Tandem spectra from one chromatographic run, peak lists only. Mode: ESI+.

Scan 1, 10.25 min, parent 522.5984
BEGIN PEAKS
522.599;1000
142.939;107
298.344;21
223.068;20
519.249;20
267.319;17
369.188;17
188.154;15
242.986;15
270.316;14
457.000;13
479.017;13
271.287;13
439.307;13
END PEAKS

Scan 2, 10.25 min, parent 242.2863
BEGIN PEAKS
242.283;1000
85.099;125
161.967;48
210.992;43
210.883;28
END PEAKS

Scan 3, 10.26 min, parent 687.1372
BEGIN PEAKS
687.137;1000
685.437;266
685.149;57
186.122;36
267.178;34
679.461;31
117.089;30
305.873;30
389.252;30
99.079;29
215.145;27
175.133;26
244.168;24
438.291;23
END PEAKS

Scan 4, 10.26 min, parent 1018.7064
BEGIN PEAKS
1018.706;1000
1016.738;178
1016.231;142
1015.712;75
1015.211;57
679.457;40
621.420;33
737.502;29
87.042;29
911.634;22
563.373;19
853.596;19
157.120;17
117.089;16
END PEAKS

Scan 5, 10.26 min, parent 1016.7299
BEGIN PEAKS
1016.732;1000
679.463;366
1015.212;334
87.042;294
795.549;252
737.500;236
995.174;236
117.090;222
563.376;219
99.079;178
911.626;169
680.462;159
853.586;159
994.680;158
END PEAKS

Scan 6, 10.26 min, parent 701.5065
BEGIN PEAKS
701.505;1000
699.480;583
698.459;387
419.249;380
698.953;321
699.979;245
698.542;137
157.120;130
699.430;128
365.131;116
699.583;75
563.380;64
420.260;63
699.892;62
END PEAKS

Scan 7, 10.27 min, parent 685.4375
BEGIN PEAKS
685.436;1000
99.079;43
117.090;35
247.831;29
505.334;25
305.870;23
267.178;22
679.466;22
438.287;22
325.220;21
87.042;21
186.124;20
563.374;20
215.144;19
END PEAKS

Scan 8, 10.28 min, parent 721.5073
BEGIN PEAKS
685.437;1000
721.508;178
663.457;146
495.265;77
551.328;73
686.444;69
607.389;61
675.493;55
664.463;53
439.202;50
496.274;42
327.080;39
608.390;33
719.501;31
END PEAKS

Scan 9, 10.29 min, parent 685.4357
BEGIN PEAKS
685.436;1000
679.462;17
117.090;14
325.220;13
467.309;12
621.417;11
175.131;11
563.375;11
447.295;10
505.330;10
389.251;10
409.265;10
273.187;9
233.173;9
END PEAKS

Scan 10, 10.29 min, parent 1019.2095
BEGIN PEAKS
1019.210;1000
1017.684;187
1016.729;110
1016.228;104
1017.238;59
1015.704;38
1015.203;27
737.496;24
679.461;22
795.541;21
621.423;21
853.586;21
87.042;20
563.376;18
END PEAKS

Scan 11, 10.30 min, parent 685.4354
BEGIN PEAKS
685.436;1000
679.457;16
247.831;11
563.374;11
244.166;11
621.417;11
117.089;11
447.292;10
305.871;10
467.307;9
267.177;9
186.123;8
99.080;8
438.288;8
END PEAKS

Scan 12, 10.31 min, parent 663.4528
BEGIN PEAKS
663.456;1000
495.265;668
551.330;434
439.201;426
607.387;374
383.140;334
327.075;249
496.268;238
552.330;157
608.399;139
440.205;113
251.041;60
328.078;58
384.138;56
END PEAKS

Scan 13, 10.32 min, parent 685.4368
BEGIN PEAKS
685.436;1000
679.465;23
447.291;20
267.179;17
117.090;17
563.378;15
305.873;15
273.187;15
247.830;15
99.079;14
467.311;14
505.334;14
389.253;13
186.124;12
END PEAKS

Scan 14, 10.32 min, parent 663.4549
BEGIN PEAKS
663.456;1000
495.267;654
551.330;342
607.392;296
439.203;271
383.142;220
496.268;180
552.337;180
608.396;168
327.074;136
440.205;116
251.047;91
661.462;65
384.147;63
END PEAKS

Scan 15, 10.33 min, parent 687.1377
BEGIN PEAKS
687.138;1000
685.435;818
685.152;48
679.461;35
117.089;31
247.830;26
267.177;23
186.123;23
467.305;22
505.335;22
305.871;21
409.266;21
496.336;19
621.418;19
END PEAKS

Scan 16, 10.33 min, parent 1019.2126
BEGIN PEAKS
1019.211;1000
1016.734;132
1017.686;120
1016.229;101
1017.232;72
1015.706;28
621.417;25
737.502;24
679.458;24
853.584;21
87.042;18
447.289;16
795.541;16
117.088;14
END PEAKS

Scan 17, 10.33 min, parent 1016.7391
BEGIN PEAKS
1016.734;1000
737.500;397
679.460;390
563.380;266
621.419;265
505.339;251
853.592;239
795.543;226
87.044;209
911.632;203
1015.222;188
117.090;188
738.500;154
796.547;150
END PEAKS

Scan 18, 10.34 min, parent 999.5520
BEGIN PEAKS
337.104;1000
685.436;192
338.107;179
686.439;82
339.113;31
687.450;12
997.689;11
END PEAKS

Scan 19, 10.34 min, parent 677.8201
BEGIN PEAKS
365.135;1000
663.455;764
495.265;525
247.830;449
337.103;426
607.392;343
447.295;323
664.459;320
551.327;304
366.135;303
439.202;271
409.266;270
117.090;253
389.250;236
END PEAKS

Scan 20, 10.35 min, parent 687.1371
BEGIN PEAKS
687.139;1000
685.436;543
685.151;47
679.463;36
117.090;27
447.294;25
505.335;23
621.417;21
267.178;21
215.145;21
563.378;19
467.308;19
325.221;18
99.079;18
END PEAKS

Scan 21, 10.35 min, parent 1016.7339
BEGIN PEAKS
1016.739;1000
679.461;556
621.420;457
795.539;426
563.378;401
737.504;358
911.626;348
505.332;303
447.292;293
853.586;291
87.042;263
175.133;263
969.671;233
117.089;231
END PEAKS

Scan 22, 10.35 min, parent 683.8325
BEGIN PEAKS
679.465;1000
447.292;723
117.090;697
389.251;651
267.177;626
438.288;615
563.377;599
505.336;582
664.458;570
99.080;488
409.270;484
621.413;466
663.457;464
305.870;462
END PEAKS

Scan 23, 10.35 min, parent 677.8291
BEGIN PEAKS
365.136;1000
337.105;577
663.453;317
439.203;281
551.326;263
495.269;256
409.267;238
505.333;228
467.311;219
247.831;200
447.292;194
607.387;193
117.091;189
99.079;149
END PEAKS

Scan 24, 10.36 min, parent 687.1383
BEGIN PEAKS
687.138;1000
685.436;380
685.150;42
679.463;30
267.178;25
247.828;23
99.079;22
621.418;22
305.870;22
117.090;21
679.815;21
563.374;21
447.293;20
215.146;20
END PEAKS

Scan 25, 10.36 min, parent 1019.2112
BEGIN PEAKS
1019.212;1000
1016.732;126
1016.231;95
1017.238;79
1017.689;70
737.506;29
621.417;23
679.461;22
853.587;21
795.546;21
1015.707;17
505.339;15
911.624;14
969.672;14
END PEAKS

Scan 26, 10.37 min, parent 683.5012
BEGIN PEAKS
679.463;1000
505.335;799
117.090;740
389.251;739
447.293;727
409.267;694
621.419;691
663.456;691
186.124;639
467.311;633
247.828;620
267.178;577
438.288;567
563.376;534
END PEAKS

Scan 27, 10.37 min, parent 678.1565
BEGIN PEAKS
365.135;1000
337.102;431
663.452;219
438.289;204
117.089;165
267.179;160
366.138;160
439.199;153
409.268;152
495.266;143
247.828;143
496.335;122
447.290;117
338.109;115
END PEAKS

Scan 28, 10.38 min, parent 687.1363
BEGIN PEAKS
687.137;1000
685.435;318
685.150;52
679.464;30
117.090;30
267.176;25
621.419;24
247.829;23
215.144;23
467.307;22
99.079;22
186.123;22
563.377;21
325.219;19
END PEAKS

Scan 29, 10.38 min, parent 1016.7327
BEGIN PEAKS
1016.734;1000
737.497;198
795.549;167
621.412;159
679.460;152
563.378;150
117.091;139
99.079;122
738.505;111
1015.203;110
853.582;99
1013.756;99
87.044;98
969.667;97
END PEAKS

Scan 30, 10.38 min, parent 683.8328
BEGIN PEAKS
447.292;1000
679.462;980
389.254;793
117.089;767
621.420;750
505.337;736
99.079;651
438.287;628
563.371;619
380.248;561
366.136;526
267.176;483
467.309;459
305.872;458
END PEAKS

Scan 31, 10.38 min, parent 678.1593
BEGIN PEAKS
365.136;1000
337.103;515
663.451;185
366.135;180
409.267;163
447.291;124
117.089;109
495.266;108
389.248;106
186.123;102
467.309;100
247.832;91
267.177;86
551.333;86
END PEAKS

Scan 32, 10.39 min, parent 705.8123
BEGIN PEAKS
365.134;1000
705.812;496
687.140;390
686.801;383
366.140;252
687.474;219
704.160;116
687.811;104
267.179;69
215.144;60
703.823;59
117.091;55
702.524;54
703.555;50
END PEAKS

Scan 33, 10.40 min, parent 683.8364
BEGIN PEAKS
679.466;1000
621.417;917
447.293;910
117.091;870
467.305;742
389.253;717
438.290;717
563.378;715
175.132;693
99.080;558
409.268;507
380.247;483
467.813;480
505.334;471
END PEAKS

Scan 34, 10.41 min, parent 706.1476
BEGIN PEAKS
365.137;1000
706.149;774
366.142;347
687.133;342
686.805;331
687.471;244
703.820;112
687.798;88
704.480;84
702.511;63
447.295;63
367.133;56
679.467;55
302.212;52
END PEAKS

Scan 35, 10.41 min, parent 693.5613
BEGIN PEAKS
693.568;1000
691.464;706
690.439;413
690.516;303
691.779;284
690.553;278
533.336;230
306.205;205
690.805;189
215.141;183
200.119;177
690.985;174
678.617;170
661.453;167
END PEAKS

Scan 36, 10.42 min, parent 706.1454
BEGIN PEAKS
706.148;1000
365.135;800
687.136;344
686.804;311
704.480;233
366.139;207
687.471;176
704.155;154
703.824;121
87.041;91
687.806;79
703.190;57
99.077;55
227.809;50
END PEAKS

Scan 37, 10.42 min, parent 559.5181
BEGIN PEAKS
559.517;1000
515.327;51
516.335;30
556.266;29
556.372;29
531.629;23
556.476;23
557.432;20
457.272;18
557.383;18
158.907;18
216.911;18
536.298;18
229.029;17
END PEAKS

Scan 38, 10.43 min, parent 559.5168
BEGIN PEAKS
559.517;1000
87.043;22
337.096;15
367.011;13
556.351;13
515.313;13
557.422;11
557.200;10
557.543;10
127.128;9
481.862;9
557.708;9
124.087;8
428.934;8
END PEAKS

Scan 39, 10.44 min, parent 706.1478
BEGIN PEAKS
706.149;1000
365.136;704
686.805;242
366.138;214
703.821;158
704.475;155
704.151;148
687.135;129
687.471;93
337.112;90
117.091;87
81.030;74
503.317;67
703.552;65
END PEAKS

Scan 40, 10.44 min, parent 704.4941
BEGIN PEAKS
365.136;1000
366.141;212
702.524;126
704.504;119
687.138;114
87.041;108
701.542;107
686.803;104
505.342;69
702.163;69
247.828;65
313.192;64
679.462;61
203.130;60
END PEAKS

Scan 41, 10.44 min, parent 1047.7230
BEGIN PEAKS
1047.725;1000
1044.741;171
1045.242;160
1018.711;132
1045.750;124
1044.213;92
1044.180;90
1024.193;71
1023.713;60
1019.712;53
1019.216;46
87.042;36
203.124;35
1043.661;33
END PEAKS

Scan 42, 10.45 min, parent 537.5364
BEGIN PEAKS
282.280;1000
537.539;762
299.306;276
281.294;200
283.281;139
142.938;44
284.285;40
300.304;38
535.322;26
535.232;20
254.251;17
473.474;17
423.496;16
337.103;16
END PEAKS

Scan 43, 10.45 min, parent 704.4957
BEGIN PEAKS
365.138;1000
366.138;258
117.089;149
686.809;136
87.043;134
447.299;96
702.443;88
702.535;86
701.986;70
621.416;68
233.175;67
461.291;65
99.081;62
306.204;60
END PEAKS

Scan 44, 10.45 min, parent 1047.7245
BEGIN PEAKS
1047.722;1000
1045.240;195
1044.729;142
1044.230;124
1045.752;119
87.042;107
1024.712;87
1023.713;51
117.092;45
1019.713;42
1045.698;39
1018.701;38
563.376;37
911.617;35
END PEAKS

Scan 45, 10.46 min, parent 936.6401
BEGIN PEAKS
936.639;1000
934.668;375
932.142;283
934.172;260
932.639;258
87.045;145
914.145;128
934.329;108
429.278;102
932.688;102
331.240;97
914.649;89
930.927;89
932.086;89
END PEAKS

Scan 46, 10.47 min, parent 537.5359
BEGIN PEAKS
282.279;1000
537.537;532
299.306;254
283.282;240
281.294;199
300.312;53
142.935;20
284.284;16
254.246;15
310.309;15
271.270;13
90.976;11
END PEAKS

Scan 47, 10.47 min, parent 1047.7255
BEGIN PEAKS
1047.723;1000
1045.244;200
1045.743;158
1044.228;106
1044.739;94
1024.200;62
1018.710;57
87.043;53
1024.709;41
1023.697;31
506.335;29
933.030;28
795.544;27
881.589;25
END PEAKS

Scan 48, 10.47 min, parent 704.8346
BEGIN PEAKS
365.135;1000
366.136;133
117.090;112
267.172;102
87.042;98
686.819;97
233.178;88
447.300;86
679.473;80
687.132;78
496.338;76
554.376;74
186.122;68
81.030;67
END PEAKS

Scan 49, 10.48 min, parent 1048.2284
BEGIN PEAKS
1048.228;1000
1046.712;714
1044.732;161
1045.237;159
1045.751;156
1044.225;92
1046.260;74
87.044;64
1024.201;60
795.558;41
1024.714;37
621.420;34
679.466;30
1046.604;28
END PEAKS

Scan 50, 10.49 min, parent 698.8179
BEGIN PEAKS
559.518;1000
696.469;963
696.136;888
696.809;708
560.529;702
87.042;566
697.142;380
305.879;346
117.090;322
447.292;306
438.286;303
694.968;263
331.223;250
215.144;237
END PEAKS

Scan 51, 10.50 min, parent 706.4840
BEGIN PEAKS
706.484;1000
365.137;250
366.135;62
704.829;58
87.043;58
703.817;55
447.293;55
704.500;53
704.154;44
305.870;38
325.224;35
363.916;33
186.124;30
81.031;30
END PEAKS

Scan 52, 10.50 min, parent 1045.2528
BEGIN PEAKS
87.041;1000
1024.203;846
505.332;742
1042.276;675
795.550;668
389.252;644
447.292;485
737.500;472
853.588;460
679.470;448
81.029;429
621.424;429
1024.700;429
175.135;399
END PEAKS

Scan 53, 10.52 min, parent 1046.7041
BEGIN PEAKS
1046.707;1000
1044.730;271
1044.220;198
87.042;84
1024.200;77
1024.706;60
1025.214;60
853.588;56
737.501;48
1023.700;48
911.627;47
969.670;47
679.457;47
389.253;46
END PEAKS

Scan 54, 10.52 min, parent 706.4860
BEGIN PEAKS
706.485;1000
365.135;111
704.834;77
704.494;71
704.154;47
305.869;41
117.089;40
703.816;35
87.042;27
679.464;27
175.132;26
467.314;26
389.251;25
99.078;24
END PEAKS

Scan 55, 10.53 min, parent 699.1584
BEGIN PEAKS
696.469;1000
81.031;933
409.268;787
87.043;757
117.090;745
696.135;739
467.316;660
247.832;599
186.123;547
447.297;511
679.453;471
696.798;459
389.254;456
496.339;450
END PEAKS

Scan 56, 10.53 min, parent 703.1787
BEGIN PEAKS
365.138;1000
117.089;877
186.125;593
505.332;519
679.458;511
99.079;500
305.871;500
699.486;450
447.293;446
467.310;442
87.043;411
699.988;401
267.175;391
325.221;359
END PEAKS

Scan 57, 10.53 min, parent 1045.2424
BEGIN PEAKS
1045.246;1000
87.043;331
853.592;247
203.128;241
621.416;239
737.502;220
1023.711;199
117.090;165
1024.711;165
563.381;163
505.334;161
1024.209;161
679.457;145
1043.273;137
END PEAKS

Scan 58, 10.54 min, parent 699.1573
BEGIN PEAKS
563.375;1000
696.135;977
696.468;977
409.264;900
87.042;885
496.330;881
175.134;869
247.829;808
438.294;800
447.289;774
157.119;762
117.092;758
505.332;682
267.178;663
END PEAKS

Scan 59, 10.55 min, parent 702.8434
BEGIN PEAKS
117.091;1000
365.136;928
438.287;770
267.180;745
563.376;707
679.462;691
496.331;654
447.295;643
699.471;640
247.833;638
467.307;582
621.423;580
186.123;552
680.470;552
END PEAKS

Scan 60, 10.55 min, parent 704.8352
BEGIN PEAKS
704.834;1000
365.136;829
117.090;458
325.220;424
175.131;409
447.294;406
389.256;351
99.080;321
679.464;304
305.871;294
267.178;291
505.335;281
186.124;279
87.042;267
END PEAKS

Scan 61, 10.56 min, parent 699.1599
BEGIN PEAKS
117.089;1000
438.288;773
175.133;718
267.176;673
696.475;658
389.253;644
87.042;626
247.829;549
505.339;526
99.078;504
696.141;504
305.871;496
563.382;496
679.457;489
END PEAKS

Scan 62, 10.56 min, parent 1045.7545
BEGIN PEAKS
1045.761;1000
1044.216;514
679.461;449
87.042;425
621.425;338
447.288;336
795.548;321
911.627;299
563.382;293
737.505;252
853.586;249
1027.709;230
796.565;210
969.667;189
END PEAKS

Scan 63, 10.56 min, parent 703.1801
BEGIN PEAKS
365.133;1000
438.287;917
679.462;908
117.091;881
305.874;833
389.254;800
621.417;782
447.294;719
563.378;703
267.179;661
505.337;650
99.079;642
175.133;612
467.307;565
END PEAKS

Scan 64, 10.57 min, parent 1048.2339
BEGIN PEAKS
1048.235;1000
1046.710;171
1045.754;102
1045.260;80
1046.255;52
1044.237;22
795.543;22
621.417;21
853.585;21
87.043;21
737.507;21
1023.707;20
911.629;19
117.090;18
END PEAKS

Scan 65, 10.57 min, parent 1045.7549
BEGIN PEAKS
1045.750;1000
1044.233;407
795.547;371
853.589;355
679.466;301
737.518;246
796.550;219
447.294;201
1024.214;177
621.412;174
186.123;165
563.373;162
854.599;162
622.428;143
END PEAKS

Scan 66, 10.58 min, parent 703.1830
BEGIN PEAKS
365.135;1000
679.459;827
117.090;776
563.380;746
438.287;741
467.309;725
389.252;720
157.123;712
447.293;656
525.353;633
186.125;628
87.043;625
496.333;612
175.133;607
END PEAKS

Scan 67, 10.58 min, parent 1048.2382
BEGIN PEAKS
1048.234;1000
1046.705;126
1045.755;90
1045.252;89
1046.259;78
737.503;29
1044.729;23
969.668;18
563.379;18
505.336;17
117.093;17
853.589;17
99.078;17
1044.234;16
END PEAKS

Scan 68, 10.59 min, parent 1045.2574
BEGIN PEAKS
1045.248;1000
737.506;430
87.043;276
853.573;234
563.368;226
679.458;226
621.419;224
505.331;219
1042.788;185
1027.707;161
911.638;150
969.671;150
796.549;147
795.539;136
END PEAKS

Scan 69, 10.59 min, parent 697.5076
BEGIN PEAKS
247.834;1000
496.332;958
380.253;912
447.293;891
438.286;888
81.030;751
117.092;748
99.080;726
248.168;719
467.807;716
186.123;684
563.380;635
438.790;625
695.473;625
END PEAKS

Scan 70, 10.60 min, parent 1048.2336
BEGIN PEAKS
1048.233;1000
1045.754;123
1045.253;114
1046.257;87
1046.704;80
1044.730;27
853.589;21
737.513;19
1044.235;18
795.544;17
679.465;16
563.374;12
447.295;11
505.341;9
END PEAKS

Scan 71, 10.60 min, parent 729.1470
BEGIN PEAKS
685.438;1000
706.153;870
706.486;795
686.438;591
706.819;557
727.476;420
725.592;223
725.481;199
725.822;185
726.598;174
687.443;137
726.506;137
726.152;100
707.159;99
END PEAKS

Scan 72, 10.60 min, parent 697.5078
BEGIN PEAKS
438.287;1000
175.132;718
496.833;711
496.329;708
447.301;705
99.079;612
267.178;609
525.348;599
621.416;539
389.250;519
467.309;519
228.817;490
186.124;474
409.270;468
END PEAKS

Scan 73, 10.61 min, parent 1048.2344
BEGIN PEAKS
1048.234;1000
1045.755;149
1045.254;105
1046.255;77
1046.708;76
117.088;17
1044.737;15
1044.220;14
737.502;14
969.674;13
447.294;13
679.455;12
621.420;12
853.585;12
END PEAKS

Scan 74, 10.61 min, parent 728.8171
BEGIN PEAKS
706.483;1000
685.437;968
706.151;699
706.819;618
686.438;573
725.495;364
725.583;309
707.150;222
725.155;188
726.593;155
725.832;131
726.158;124
687.456;114
726.471;83
END PEAKS

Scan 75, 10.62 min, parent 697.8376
BEGIN PEAKS
447.291;1000
117.090;966
563.381;824
409.767;805
409.269;793
233.176;750
389.248;742
186.124;736
215.148;722
244.168;680
267.179;643
496.331;632
99.080;618
505.340;601
END PEAKS

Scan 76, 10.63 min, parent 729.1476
BEGIN PEAKS
685.435;1000
706.818;966
706.483;933
706.148;786
725.593;563
727.473;536
686.441;485
725.831;338
707.163;310
725.494;269
726.602;266
725.169;154
687.448;146
726.159;143
END PEAKS

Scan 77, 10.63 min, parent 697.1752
BEGIN PEAKS
438.295;1000
117.089;920
99.079;885
247.832;853
467.308;829
389.251;823
380.247;811
267.174;749
409.268;640
525.354;631
496.332;596
447.297;593
175.133;552
186.125;552
END PEAKS

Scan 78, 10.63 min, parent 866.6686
BEGIN PEAKS
866.670;1000
862.268;214
863.576;147
706.481;119
862.976;105
706.827;80
863.255;66
862.589;59
864.686;58
615.514;48
864.569;48
865.083;48
863.734;47
431.279;46
END PEAKS

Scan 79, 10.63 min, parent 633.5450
BEGIN PEAKS
633.546;1000
631.404;359
631.469;256
323.257;187
631.334;131
365.131;108
186.123;92
325.201;85
630.468;79
595.324;77
283.256;74
630.562;74
101.070;72
591.956;72
END PEAKS

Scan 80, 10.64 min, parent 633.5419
BEGIN PEAKS
633.547;1000
631.398;277
323.256;146
631.537;105
101.071;96
630.565;70
337.114;55
324.257;50
464.246;44
325.193;43
165.135;42
351.747;41
295.269;40
589.360;36
END PEAKS

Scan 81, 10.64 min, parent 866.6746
BEGIN PEAKS
866.670;1000
864.587;166
706.153;164
863.581;132
862.934;117
862.599;71
862.647;67
863.476;62
264.179;59
830.887;55
862.274;55
862.318;55
706.491;52
207.120;51
END PEAKS

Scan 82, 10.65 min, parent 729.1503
BEGIN PEAKS
685.436;1000
706.487;865
706.823;674
706.153;545
727.474;417
725.589;402
686.441;326
726.598;225
725.828;215
725.490;215
725.167;181
707.141;165
727.592;128
687.433;113
END PEAKS

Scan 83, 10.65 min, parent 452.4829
BEGIN PEAKS
452.483;1000
450.209;90
228.233;76
450.287;50
429.996;40
302.309;37
414.213;37
450.740;37
99.080;36
188.040;36
256.258;34
257.268;34
277.011;34
315.188;34
END PEAKS

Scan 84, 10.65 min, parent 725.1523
BEGIN PEAKS
685.437;1000
706.488;642
706.150;617
686.444;517
723.503;423
706.818;388
707.162;284
722.511;174
723.596;159
81.028;137
687.447;127
723.446;119
721.511;94
721.475;91
END PEAKS

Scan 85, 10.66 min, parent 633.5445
BEGIN PEAKS
633.544;1000
631.414;196
323.257;166
101.069;114
630.478;91
117.092;52
631.348;49
554.906;48
631.470;44
87.046;39
564.278;36
562.369;34
625.987;34
215.138;33
END PEAKS

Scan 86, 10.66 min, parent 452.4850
BEGIN PEAKS
452.483;1000
450.224;57
256.270;50
237.108;35
236.933;31
371.177;30
365.144;27
449.403;26
215.167;24
395.217;24
90.976;23
163.106;23
200.204;23
228.068;23
END PEAKS

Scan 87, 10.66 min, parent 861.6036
BEGIN PEAKS
861.601;1000
859.609;293
859.941;210
857.669;180
858.668;145
853.605;125
859.286;97
496.336;93
467.316;81
583.907;79
525.853;78
380.240;69
389.245;61
706.151;61
END PEAKS

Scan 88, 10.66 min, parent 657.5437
BEGIN PEAKS
657.540;1000
345.244;633
346.234;131
655.412;128
655.570;125
655.534;117
245.306;99
344.027;99
283.263;96
343.229;96
588.513;93
352.890;90
365.102;87
654.518;87
END PEAKS

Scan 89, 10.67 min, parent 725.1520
BEGIN PEAKS
725.161;1000
685.435;809
706.483;605
706.821;503
706.149;443
686.442;441
723.508;299
723.174;101
87.043;98
721.502;95
704.976;76
706.417;73
722.501;70
707.151;65
END PEAKS

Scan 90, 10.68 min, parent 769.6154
BEGIN PEAKS
769.617;1000
706.479;57
768.036;56
767.769;52
706.164;48
706.848;47
633.509;44
101.070;41
426.232;40
242.292;37
766.540;37
707.169;37
767.685;37
703.543;34
END PEAKS

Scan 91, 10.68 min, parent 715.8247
BEGIN PEAKS
713.563;1000
403.244;870
714.169;806
712.151;787
283.260;648
712.475;574
87.041;565
157.120;500
175.134;500
539.357;472
301.857;454
495.318;435
438.290;426
711.827;426
END PEAKS

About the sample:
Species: Homo sapiens
Acquired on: maXis
Sample: material: feces
Data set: Danone fermentation study
Keywords: fecal, fermentation, fermented foods
